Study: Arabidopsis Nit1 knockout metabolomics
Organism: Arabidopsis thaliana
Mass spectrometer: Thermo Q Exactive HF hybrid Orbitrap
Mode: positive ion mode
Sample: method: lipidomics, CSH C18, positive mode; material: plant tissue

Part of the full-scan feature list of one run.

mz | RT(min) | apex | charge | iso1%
882.7350 | 8.93 | 4.9e5 | 1 | 61
223.1808 | 8.93 | 4.3e5 | - | -
764.6350 | 8.93 | 3.2e5 | 1 | 76
543.4929 | 8.94 | 4.0e5 | 1 | 45
214.1015 | 8.95 | 1.2e6 | - | -
214.0995 | 8.95 | 8.9e5 | - | -
704.6359 | 8.97 | 5.0e5 | 1 | 51
338.2332 | 8.99 | 3.2e5 | - | -
1021.7998 | 9.00 | 5.9e5 | - | -
218.9201 | 9.00 | 3.0e5 | - | -
130.1614 | 9.00 | 4.2e5 | - | -
279.1739 | 9.02 | 3.8e5 | - | -
1022.8028 | 9.03 | 5.0e5 | - | -
279.1775 | 9.03 | 4.3e5 | - | -
214.0323 | 9.03 | 3.1e5 | - | -
1016.8453 | 9.04 | 8.1e5 | 1 | 80
746.0022 | 9.04 | 6.6e5 | 2 | 98
763.5745 | 9.04 | 4.6e5 | 1 | 57
773.6040 | 9.05 | 4.4e5 | 1 | 54
665.6237 | 9.05 | 3.7e5 | 1 | 37
130.1617 | 9.06 | 4.7e5 | - | -
163.1331 | 9.08 | 1.8e6 | - | -
135.0840 | 9.08 | 3.3e5 | - | -
686.6465 | 9.09 | 6.9e5 | 1 | 41
859.6796 | 9.09 | 3.0e5 | - | -
1114.3020 | 9.10 | 4.2e5 | 1 | 89
789.6899 | 9.13 | 1.3e6 | 1 | 66
749.6971 | 9.13 | 7.3e5 | 1 | 64
1043.8415 | 9.13 | 4.3e5 | 1 | 72
805.6635 | 9.13 | 3.5e5 | - | -
995.3330 | 9.18 | 1.0e6 | 1 | 85
994.3319 | 9.18 | 9.5e5 | - | -
268.3005 | 9.18 | 6.5e5 | - | -
323.1971 | 9.19 | 4.8e5 | - | -
214.0708 | 9.19 | 3.5e5 | - | -
550.5932 | 9.21 | 4.0e5 | - | -
317.1153 | 9.21 | 6.8e5 | 1 | 23
409.3833 | 9.21 | 5.9e5 | 1 | 24
579.2938 | 9.21 | 4.6e5 | 1 | 29
842.7246 | 9.21 | 3.9e5 | 1 | 43
371.2409 | 9.21 | 3.5e5 | - | -
706.6510 | 9.21 | 3.5e5 | 1 | 61
131.1626 | 9.22 | 2.4e6 | - | -
279.1457 | 9.22 | 3.4e5 | - | -
130.1616 | 9.23 | 3.9e5 | - | -
703.6227 | 9.23 | 6.1e5 | 1 | 43
125.5881 | 9.26 | 3.7e6 | 3 | 16
125.4772 | 9.26 | 3.7e6 | 3 | 34
125.3660 | 9.26 | 3.3e6 | 3 | 27
125.6991 | 9.26 | 2.3e6 | - | -
125.5911 | 9.26 | 1.6e6 | - | -
125.4801 | 9.26 | 1.5e6 | 3 | 26
125.3690 | 9.26 | 1.3e6 | - | -
1157.3278 | 9.26 | 1.2e6 | 1 | 62
282.5737 | 9.26 | 1.1e6 | 2 | 41
282.3240 | 9.26 | 1.1e6 | - | -
1180.3298 | 9.26 | 1.0e6 | 1 | 104
282.0739 | 9.26 | 1.0e6 | - | -
1129.4641 | 9.26 | 9.0e5 | 1 | 96
1179.3275 | 9.26 | 8.7e5 | - | -
1155.3279 | 9.26 | 8.6e5 | 1 | 115
282.8236 | 9.26 | 7.5e5 | 2 | 20
1129.4351 | 9.26 | 7.1e5 | 1 | 96
282.5836 | 9.26 | 7.0e5 | 2 | 33
282.3340 | 9.26 | 6.2e5 | - | -
1129.1712 | 9.26 | 6.1e5 | 1 | 104
282.0839 | 9.26 | 5.6e5 | - | -
1113.2934 | 9.26 | 4.5e5 | 1 | 110
282.8335 | 9.26 | 4.4e5 | - | -
180.1596 | 9.26 | 3.9e5 | - | -
1199.3944 | 9.26 | 3.7e5 | - | -
129.1024 | 9.29 | 4.7e5 | - | -
829.5654 | 9.29 | 4.5e5 | - | -
151.0755 | 9.29 | 3.6e5 | - | -
787.5801 | 9.30 | 1.6e6 | 1 | 54
191.6647 | 9.30 | 8.7e5 | - | -
793.6611 | 9.30 | 3.2e5 | - | -
191.6591 | 9.30 | 1.3e6 | - | -
191.9099 | 9.30 | 7.5e5 | - | -
915.6849 | 9.30 | 6.4e5 | - | -
965.8372 | 9.30 | 5.2e5 | - | -
964.8356 | 9.30 | 5.1e5 | - | -
191.9155 | 9.30 | 4.2e5 | - | -
214.0306 | 9.31 | 3.1e5 | - | -
131.1626 | 9.32 | 2.5e6 | - | -
214.1021 | 9.32 | 1.5e6 | - | -
214.1478 | 9.32 | 4.0e5 | - | -
214.1090 | 9.33 | 3.9e5 | - | -
873.6958 | 9.33 | 1.9e6 | 1 | 60
880.7194 | 9.35 | 2.1e6 | 1 | 56
543.4931 | 9.35 | 5.1e5 | 1 | 42
863.6920 | 9.35 | 4.5e5 | 1 | 74
916.6876 | 9.35 | 3.8e5 | 1 | 51
922.7814 | 9.35 | 3.3e5 | 1 | 62
885.6742 | 9.36 | 7.5e5 | 1 | 67
920.7718 | 9.39 | 6.4e5 | 1 | 75
925.7272 | 9.39 | 4.9e5 | 1 | 60
706.6508 | 9.41 | 4.9e5 | 1 | 49
214.0710 | 9.42 | 3.4e5 | - | -
135.0839 | 9.43 | 3.3e5 | - | -
150.0269 | 9.47 | 3.3e6 | - | -
279.1739 | 9.49 | 3.5e5 | - | -
214.1020 | 9.50 | 1.4e6 | - | -
214.0326 | 9.50 | 3.9e5 | - | -
149.0166 | 9.53 | 3.3e5 | - | -
214.1448 | 9.53 | 3.0e5 | - | -
150.0269 | 9.55 | 3.3e6 | - | -
1068.3509 | 9.57 | 1.3e6 | 1 | 98
410.7788 | 9.58 | 3.7e5 | - | -
981.8067 | 9.58 | 3.5e5 | 1 | 81
1016.8453 | 9.59 | 2.2e6 | 1 | 84
1021.8001 | 9.59 | 1.9e6 | 1 | 66
749.6237 | 9.59 | 3.4e5 | 1 | 41
772.6978 | 9.60 | 4.4e5 | - | -
773.7008 | 9.60 | 3.9e5 | - | -
477.4464 | 9.61 | 4.7e5 | 1 | 34
353.3054 | 9.65 | 7.2e5 | 1 | 25
133.5902 | 9.65 | 7.1e5 | 3 | 34
743.6327 | 9.65 | 6.7e5 | 1 | 35
133.7013 | 9.65 | 6.2e5 | - | -
1041.8264 | 9.65 | 4.7e5 | 1 | 65
383.3312 | 9.65 | 4.6e5 | 1 | 27
369.3523 | 9.65 | 4.3e5 | 1 | 31
133.8123 | 9.65 | 4.1e5 | - | -
691.4194 | 9.65 | 3.6e5 | - | -
721.6507 | 9.65 | 3.4e5 | 1 | 75
1036.8702 | 9.65 | 3.2e5 | 1 | 76
687.6059 | 9.67 | 3.1e5 | 1 | 61
279.1455 | 9.68 | 4.2e5 | - | -
214.0697 | 9.68 | 3.0e5 | - | -
409.3835 | 9.69 | 6.9e5 | 1 | 40
891.6852 | 9.69 | 5.0e5 | - | -
214.1482 | 9.71 | 3.6e5 | - | -
901.7270 | 9.73 | 3.9e6 | 1 | 67
999.8159 | 9.73 | 7.0e5 | 1 | 56
994.8601 | 9.73 | 6.2e5 | 1 | 74
130.1615 | 9.73 | 4.6e5 | - | -
917.7006 | 9.73 | 3.3e5 | 1 | 89
704.6352 | 9.74 | 5.4e5 | 1 | 45
709.5906 | 9.75 | 4.3e5 | 1 | 64
731.6535 | 9.75 | 3.2e5 | - | -
732.6568 | 9.75 | 3.2e5 | - | -
922.7874 | 9.76 | 8.8e5 | 1 | 79
928.7461 | 9.76 | 4.5e5 | 1 | 42
121.0287 | 9.76 | 3.2e5 | - | -
163.1331 | 9.77 | 1.8e6 | 1 | 12
213.2319 | 9.77 | 3.2e5 | - | -
927.7431 | 9.77 | 6.0e5 | - | -
218.1211 | 9.80 | 3.4e5 | - | -
150.0269 | 9.82 | 3.7e6 | - | -
579.2939 | 9.82 | 5.4e5 | - | -
971.7831 | 9.82 | 3.9e5 | 1 | 61
214.0345 | 9.82 | 3.4e5 | - | -
214.0708 | 9.82 | 3.2e5 | - | -
149.0184 | 9.83 | 5.4e5 | - | -
966.8291 | 9.84 | 4.3e5 | 1 | 61
682.6512 | 9.85 | 1.3e6 | 1 | 44
687.6066 | 9.85 | 7.2e5 | 1 | 42
812.7296 | 9.89 | 1.2e6 | 1 | 53
545.5092 | 9.89 | 7.1e5 | 1 | 41
817.6846 | 9.89 | 7.0e5 | 1 | 63
395.3677 | 9.89 | 3.7e5 | - | -
411.7862 | 9.89 | 3.3e5 | 2 | 68
695.5753 | 9.90 | 7.9e5 | 1 | 57
690.6197 | 9.90 | 4.6e5 | 1 | 58
279.1776 | 9.90 | 4.3e5 | - | -
149.0305 | 9.90 | 3.1e5 | - | -
130.1614 | 9.91 | 4.8e5 | - | -
1142.3692 | 9.92 | 1.5e6 | 1 | 114
279.1739 | 9.92 | 3.8e5 | - | -
424.7942 | 9.92 | 3.2e5 | - | -
709.5909 | 9.93 | 6.9e5 | 1 | 61
409.3837 | 9.93 | 4.7e5 | 1 | 44
214.0318 | 9.93 | 3.8e5 | - | -
704.6351 | 9.93 | 3.2e5 | 1 | 51
214.1091 | 9.94 | 3.9e5 | - | -
214.9534 | 9.97 | 3.0e5 | - | -
144.1749 | 9.99 | 6.5e5 | - | -
774.7138 | 9.99 | 4.2e5 | - | -
779.6681 | 10.00 | 3.5e5 | 1 | 61
214.1448 | 10.02 | 3.6e5 | - | -
477.4464 | 10.02 | 3.4e5 | - | -
545.5094 | 10.03 | 2.8e6 | 1 | 50
817.6849 | 10.03 | 1.3e6 | 1 | 55
812.7289 | 10.03 | 3.7e5 | 1 | 81
893.7002 | 10.05 | 3.3e5 | - | -
877.7272 | 10.07 | 3.0e6 | 1 | 59
898.7874 | 10.07 | 2.4e6 | 1 | 61
834.7137 | 10.07 | 1.7e6 | 1 | 61
903.7430 | 10.07 | 1.6e6 | 1 | 54
846.7563 | 10.07 | 9.3e5 | 1 | 63
851.7113 | 10.07 | 5.4e5 | 1 | 60
839.6688 | 10.08 | 3.7e5 | 1 | 76
135.0840 | 10.09 | 3.4e5 | - | -
1019.7846 | 10.12 | 1.2e6 | 1 | 71
683.5752 | 10.12 | 6.8e5 | 1 | 48
678.6199 | 10.12 | 4.5e5 | 1 | 62
383.3677 | 10.12 | 3.7e5 | - | -
1014.8293 | 10.13 | 1.6e6 | 1 | 77
1023.8943 | 10.13 | 4.4e5 | - | -
1022.8927 | 10.13 | 4.0e5 | - | -
1027.8460 | 10.15 | 5.0e5 | 1 | 71
747.6082 | 10.15 | 3.3e5 | - | -
924.8028 | 10.16 | 6.0e5 | 1 | 64
214.0709 | 10.16 | 3.8e5 | - | -
192.1387 | 10.16 | 3.4e5 | - | -
929.7579 | 10.17 | 4.3e5 | 1 | 61
409.3835 | 10.17 | 3.2e5 | - | -
142.0042 | 10.17 | 3.3e5 | - | -
214.0304 | 10.17 | 3.1e5 | - | -
214.1021 | 10.18 | 1.6e6 | - | -
214.1475 | 10.18 | 4.1e5 | - | -
686.6462 | 10.21 | 1.9e6 | 1 | 49
691.6012 | 10.21 | 4.8e5 | 1 | 54
756.7241 | 10.21 | 3.2e5 | 1 | 51
1016.8365 | 10.24 | 5.0e5 | - | -
999.8154 | 10.27 | 7.5e5 | 1 | 83
214.9559 | 10.27 | 3.3e5 | - | -
994.8608 | 10.27 | 8.8e5 | 1 | 80
214.0324 | 10.28 | 3.8e5 | - | -
213.2292 | 10.28 | 3.5e5 | - | -
195.1577 | 10.30 | 3.4e5 | - | -
713.5641 | 10.31 | 3.7e5 | - | -
545.5092 | 10.32 | 2.3e6 | 1 | 50
845.7165 | 10.32 | 1.7e6 | 1 | 60
279.1456 | 10.32 | 3.9e5 | - | -
395.3679 | 10.33 | 1.1e6 | 1 | 29
1000.8530 | 10.33 | 1.0e6 | 1 | 63
214.0709 | 10.35 | 3.5e5 | - | -
409.3835 | 10.36 | 1.1e6 | 1 | 31
706.6510 | 10.36 | 5.3e5 | 1 | 58
279.1740 | 10.36 | 3.6e5 | - | -
369.3523 | 10.36 | 3.3e5 | - | -
711.6068 | 10.38 | 9.0e5 | 1 | 53
209.0812 | 10.43 | 2.1e6 | 1 | 14
477.4463 | 10.43 | 2.1e6 | 1 | 34
874.7873 | 10.43 | 1.9e6 | 1 | 65
191.0707 | 10.43 | 1.6e6 | - | -
414.2702 | 10.43 | 1.4e6 | - | -
755.6691 | 10.43 | 1.4e6 | 1 | 57
848.7716 | 10.43 | 1.3e6 | 1 | 65
750.7134 | 10.43 | 1.2e6 | 1 | 58
879.7430 | 10.43 | 1.2e6 | 1 | 57
317.1154 | 10.43 | 1.1e6 | - | -
853.7267 | 10.43 | 7.2e5 | 1 | 50
781.6849 | 10.43 | 3.6e5 | - | -
258.1502 | 10.43 | 3.3e5 | - | -
691.4193 | 10.43 | 3.2e5 | - | -
663.4547 | 10.43 | 3.1e5 | - | -
214.0995 | 10.44 | 1.4e6 | - | -
129.1025 | 10.44 | 5.9e5 | - | -
214.9548 | 10.46 | 3.1e5 | - | -
135.0840 | 10.46 | 3.0e5 | - | -
130.1616 | 10.47 | 4.4e5 | - | -
151.0277 | 10.47 | 3.1e5 | - | -
900.8030 | 10.48 | 1.3e6 | 1 | 65
905.7587 | 10.48 | 8.9e5 | 1 | 63
926.8181 | 10.48 | 4.3e5 | 1 | 64
149.0165 | 10.48 | 4.0e5 | - | -
135.0840 | 10.48 | 3.2e5 | - | -
214.0710 | 10.49 | 3.8e5 | - | -
711.6062 | 10.50 | 4.2e5 | - | -
532.4398 | 10.52 | 3.6e5 | - | -
685.5910 | 10.53 | 1.3e6 | 1 | 46
680.6358 | 10.53 | 8.1e5 | 1 | 46
383.3678 | 10.53 | 8.0e5 | 1 | 31
579.2937 | 10.53 | 5.8e5 | 1 | 40
218.1212 | 10.53 | 4.2e5 | - | -
371.2410 | 10.53 | 3.6e5 | - | -
725.6226 | 10.53 | 3.0e5 | 1 | 75
338.2333 | 10.56 | 4.8e5 | - | -
926.8181 | 10.59 | 5.0e5 | - | -
931.7736 | 10.59 | 3.2e5 | 1 | 64
279.1456 | 10.61 | 3.3e5 | - | -
927.8210 | 10.61 | 3.3e5 | - | -
149.0166 | 10.61 | 3.2e5 | - | -
790.7450 | 10.61 | 7.8e5 | 1 | 65
795.7013 | 10.62 | 5.1e5 | 1 | 73
135.0840 | 10.63 | 3.1e5 | - | -
816.7615 | 10.64 | 6.7e5 | 1 | 76
821.7158 | 10.64 | 4.3e5 | 1 | 53
409.3835 | 10.65 | 8.2e5 | 1 | 38
784.5494 | 10.65 | 3.2e5 | 1 | 67
978.8494 | 10.65 | 3.2e5 | 1 | 70
1022.8919 | 10.66 | 1.0e6 | 1 | 75
1027.8471 | 10.66 | 9.7e5 | 1 | 65
749.6238 | 10.66 | 4.0e5 | 1 | 73
392.7787 | 10.66 | 3.1e5 | - | -
842.7765 | 10.66 | 2.6e6 | 1 | 66
847.7318 | 10.66 | 1.4e6 | 1 | 62
214.1057 | 10.67 | 7.6e5 | - | -
149.0164 | 10.67 | 3.0e5 | - | -
214.1091 | 10.68 | 4.1e5 | - | -
279.1455 | 10.71 | 4.0e5 | - | -
715.5810 | 10.72 | 3.7e5 | 1 | 49
795.7006 | 10.73 | 1.7e6 | 1 | 59
562.5357 | 10.73 | 7.2e5 | 1 | 43
327.3051 | 10.73 | 3.8e5 | - | -
132.1385 | 10.74 | 6.6e5 | - | -
214.1478 | 10.74 | 4.5e5 | - | -
214.1090 | 10.74 | 3.9e5 | - | -
142.0042 | 10.74 | 3.2e5 | - | -
880.7918 | 10.75 | 1.1e6 | 1 | 67
216.0948 | 10.75 | 1.1e6 | - | -
885.7464 | 10.75 | 3.3e5 | 1 | 64
992.8446 | 10.76 | 1.9e6 | 1 | 73
747.6089 | 10.76 | 5.1e5 | 1 | 57
999.8062 | 10.76 | 4.2e5 | - | -
130.1615 | 10.76 | 5.0e5 | - | -
213.2303 | 10.78 | 3.2e5 | - | -
997.8001 | 10.79 | 1.4e6 | 1 | 80
902.8184 | 10.79 | 5.5e5 | 1 | 60
876.8031 | 10.79 | 4.5e5 | 1 | 77
160.0231 | 10.84 | 6.4e5 | - | -
214.0343 | 10.84 | 3.8e5 | - | -
279.1739 | 10.88 | 5.0e5 | - | -
135.0840 | 10.88 | 3.8e5 | - | -
928.8328 | 10.91 | 3.0e5 | 1 | 61
978.8652 | 10.94 | 1.1e6 | 1 | 70
279.1454 | 10.94 | 4.5e5 | - | -
983.8197 | 10.94 | 4.0e5 | 1 | 80
876.7962 | 10.94 | 1.4e6 | 1 | 28
214.0311 | 10.95 | 3.6e5 | - | -
214.1091 | 10.96 | 4.3e5 | - | -
218.1209 | 10.96 | 3.4e5 | - | -
939.9134 | 10.96 | 5.8e5 | 1 | 88
896.8448 | 10.96 | 3.8e5 | 1 | 76
868.8280 | 10.98 | 9.9e5 | - | -
890.7633 | 10.98 | 7.6e5 | 1 | 58
980.8684 | 10.98 | 6.9e5 | 1 | 50
830.7767 | 10.98 | 6.8e5 | 1 | 49
908.8214 | 10.98 | 3.4e5 | 1 | 52
873.7836 | 10.98 | 3.3e5 | - | -
932.7489 | 10.98 | 3.3e5 | - | -
985.8237 | 10.98 | 3.1e5 | 1 | 89
130.1614 | 11.01 | 5.1e5 | - | -
845.7950 | 11.04 | 8.1e5 | - | -
849.7474 | 11.04 | 5.5e5 | 1 | 57
562.5359 | 11.04 | 5.1e5 | 1 | 50
840.7086 | 11.04 | 3.4e5 | - | -
214.1013 | 11.04 | 1.7e6 | - | -
844.7925 | 11.05 | 7.8e5 | - | -
463.4306 | 11.05 | 4.2e5 | 1 | 38
369.3525 | 11.05 | 3.5e5 | - | -
839.7056 | 11.06 | 4.8e5 | - | -
395.3677 | 11.06 | 3.4e5 | - | -
327.3051 | 11.06 | 3.1e5 | - | -
279.1740 | 11.08 | 3.8e5 | - | -
226.9517 | 11.11 | 1.0e6 | - | -
214.0708 | 11.11 | 4.8e5 | - | -
908.8225 | 11.11 | 4.2e5 | 1 | 73
149.0166 | 11.11 | 3.5e5 | - | -
1025.8313 | 11.14 | 1.5e6 | 1 | 72
748.6121 | 11.14 | 5.1e5 | - | -
1090.9536 | 11.14 | 3.3e5 | 1 | 75
1020.8764 | 11.15 | 2.5e6 | 1 | 77
824.7352 | 11.15 | 1.0e6 | 1 | 27
214.1124 | 11.15 | 3.0e5 | - | -
562.5355 | 11.16 | 6.7e5 | 1 | 55
327.3051 | 11.16 | 3.2e5 | - | -
747.6089 | 11.17 | 7.3e5 | - | -
214.1444 | 11.18 | 3.1e5 | - | -
149.0166 | 11.19 | 3.4e5 | - | -
214.1476 | 11.21 | 4.0e5 | - | -
158.9643 | 11.21 | 3.1e5 | - | -
214.0743 | 11.23 | 6.8e5 | - | -
130.1616 | 11.25 | 5.9e5 | - | -
279.1776 | 11.25 | 5.6e5 | - | -
279.1739 | 11.25 | 5.0e5 | - | -
206.8943 | 11.25 | 3.2e5 | - | -
691.4192 | 11.25 | 3.1e5 | - | -
216.9231 | 11.26 | 9.5e5 | - | -
167.0342 | 11.26 | 6.2e5 | - | -
191.0707 | 11.26 | 1.2e6 | 1 | 11
492.4054 | 11.26 | 5.4e5 | 1 | 44
727.6381 | 11.28 | 2.8e6 | 1 | 56
283.2749 | 11.29 | 3.7e5 | - | -
1006.8964 | 11.30 | 5.3e5 | 1 | 83
151.0277 | 11.31 | 3.4e5 | - | -
214.0326 | 11.35 | 4.0e5 | - | -
214.0710 | 11.35 | 3.1e5 | - | -
579.2939 | 11.36 | 4.7e5 | - | -
369.3526 | 11.36 | 3.5e5 | - | -
211.1939 | 11.37 | 3.5e5 | - | -
149.0166 | 11.37 | 3.3e5 | - | -
371.2409 | 11.38 | 3.3e5 | - | -
858.8077 | 11.38 | 6.3e5 | - | -
859.8109 | 11.38 | 5.6e5 | 1 | 28
218.9202 | 11.38 | 3.9e5 | - | -
863.7618 | 11.39 | 3.2e5 | - | -
910.8387 | 11.42 | 5.8e5 | 1 | 60
214.0709 | 11.43 | 3.8e5 | - | -
545.5091 | 11.45 | 1.0e6 | 1 | 47
846.8078 | 11.45 | 6.6e5 | 1 | 62
851.7632 | 11.45 | 5.9e5 | 1 | 60
214.1092 | 11.45 | 3.5e5 | - | -
303.1474 | 11.47 | 3.8e5 | - | -
144.1750 | 11.49 | 7.3e5 | - | -
236.0724 | 11.50 | 2.1e6 | 1 | 10
976.8857 | 11.50 | 6.0e5 | 1 | 70
